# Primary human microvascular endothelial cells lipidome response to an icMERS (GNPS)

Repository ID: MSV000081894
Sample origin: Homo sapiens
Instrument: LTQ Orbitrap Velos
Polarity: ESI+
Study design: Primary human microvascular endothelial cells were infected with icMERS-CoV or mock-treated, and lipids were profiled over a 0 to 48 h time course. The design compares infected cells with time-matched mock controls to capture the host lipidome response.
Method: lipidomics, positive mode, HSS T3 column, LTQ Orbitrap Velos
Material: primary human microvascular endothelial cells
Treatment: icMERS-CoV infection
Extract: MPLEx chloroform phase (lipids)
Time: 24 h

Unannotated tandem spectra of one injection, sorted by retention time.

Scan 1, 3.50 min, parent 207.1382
57.046 11
85.064 8
113.037 9
131.115 11
133.149 14
135.131 8
147.120 16
149.111 30
151.092 29
161.123 21
163.185 16
165.095 25
179.118 19
189.119 100

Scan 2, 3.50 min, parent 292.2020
101.133 6
115.127 5
123.133 4
131.076 41
145.106 4
169.101 16
209.122 56
210.126 16
218.177 5
256.281 4
257.139 10
260.219 4
274.214 59
275.141 100

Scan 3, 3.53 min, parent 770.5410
376.300 8
377.302 3
378.346 6
393.481 5
394.368 7
395.354 9
557.913 3
575.619 4
703.544 3
735.597 16
738.531 4
752.620 32
753.648 100

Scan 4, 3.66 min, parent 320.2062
113.086 15
123.090 11
127.088 11
139.134 7
169.159 8
185.165 21
195.184 7
227.058 11
235.186 7
245.027 14
274.125 8
285.174 38
302.250 34
303.168 100

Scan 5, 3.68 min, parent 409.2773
123.116 5
174.206 6
292.206 8
293.203 26
308.307 4
309.274 14
333.333 8
349.251 5
363.221 5
373.254 7
374.374 6
377.277 4
391.298 63
392.253 100

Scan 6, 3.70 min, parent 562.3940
171.137 37
187.142 100
376.255 83
545.310 12

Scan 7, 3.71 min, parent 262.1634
97.132 13
113.146 11
127.172 14
149.101 21
189.178 9
202.238 11
204.154 15
216.220 10
217.201 19
219.178 10
227.135 49
230.182 13
244.161 73
245.144 100

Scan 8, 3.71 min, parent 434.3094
165.184 6
210.149 6
225.195 8
350.202 14
374.251 6
376.221 26
383.149 7
392.221 5
398.276 5
399.179 22
402.262 5
415.429 14
416.301 86
417.234 100

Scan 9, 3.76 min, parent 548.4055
171.149 100
172.152 64
173.128 4
173.156 14
376.259 3
377.262 9

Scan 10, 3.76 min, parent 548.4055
171.144 100
172.122 71
173.118 36
376.254 11
377.258 15
530.210 5
531.319 26

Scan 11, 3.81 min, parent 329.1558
123.061 14
137.059 23
139.060 10
181.114 15
183.083 30
195.156 19
197.107 64
239.132 9
247.009 8
251.005 13
252.977 26
255.141 100
269.255 18
311.219 11

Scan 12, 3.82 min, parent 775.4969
398.240 58
399.243 100
400.246 58

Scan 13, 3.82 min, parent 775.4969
398.349 61
399.284 100
400.199 57

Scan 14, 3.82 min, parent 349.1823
179.165 7
221.115 6
233.039 7
235.219 16
249.145 18
261.242 14
267.079 8
272.978 7
275.148 9
289.203 39
291.211 100
303.134 10
317.139 7
331.252 44

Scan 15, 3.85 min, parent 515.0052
104.992 33
186.995 100
268.998 48

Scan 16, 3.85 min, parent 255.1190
123.053 62
137.043 40
138.155 7
139.127 4
167.143 4
173.065 9
181.063 100
187.009 15
195.119 23
197.134 11
209.152 8
223.209 7
237.143 44
238.087 4

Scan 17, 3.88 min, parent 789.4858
398.240 100
414.235 57

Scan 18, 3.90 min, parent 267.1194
121.102 10
153.167 9
169.125 12
179.094 39
185.155 9
193.085 58
197.229 23
207.110 17
209.114 55
211.187 8
221.278 15
231.155 12
235.158 7
249.167 100

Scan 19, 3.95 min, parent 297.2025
165.145 4
179.147 7
181.042 6
195.109 18
196.092 7
223.227 4
227.102 100
237.136 4
251.245 3
265.179 5
279.233 21

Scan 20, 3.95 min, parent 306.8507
164.920 100
249.182 3
306.850 30

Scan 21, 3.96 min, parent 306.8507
179.096 17
193.152 14
207.189 11
219.207 14
221.241 9
225.200 13
233.219 11
247.168 54
249.188 55
251.191 22
261.196 23
271.202 19
275.133 12
289.200 100

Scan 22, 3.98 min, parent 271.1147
113.125 15
123.106 17
125.114 11
137.087 23
139.144 41
156.179 27
181.145 14
183.174 17
197.098 100
211.211 22
235.269 12
239.215 12
253.206 65
254.203 27

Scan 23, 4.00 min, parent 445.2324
123.041 38
181.083 95
183.063 35
195.099 96
237.146 25
239.125 41
253.140 100
255.119 34
255.156 26
311.183 31
313.161 64
313.197 47
371.205 82
385.255 63

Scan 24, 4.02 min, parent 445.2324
181.151 33
195.075 66
253.081 53
255.102 26
311.254 24
313.162 78
329.189 15
371.177 100
385.232 58
415.176 16
427.230 34
428.301 18
429.076 66
436.731 20

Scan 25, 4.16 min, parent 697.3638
305.353 20
323.352 100
340.019 28
678.633 13
679.846 25
680.515 76

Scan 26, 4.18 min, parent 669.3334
295.333 92
340.032 25
650.271 5
652.257 100

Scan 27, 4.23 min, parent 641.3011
267.280 62
340.079 16
537.013 3
622.216 5
623.324 12
624.303 100
632.858 9

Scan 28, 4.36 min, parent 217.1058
83.041 8
98.101 16
116.107 9
138.138 7
149.026 5
155.093 60
156.191 11
172.131 9
173.076 56
175.145 5
187.129 12
189.100 13
199.136 100
200.109 5

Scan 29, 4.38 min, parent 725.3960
340.072 5
351.364 27
680.616 5
707.534 15
708.518 100
716.806 7

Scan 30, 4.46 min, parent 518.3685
142.159 34
143.118 100
143.162 14
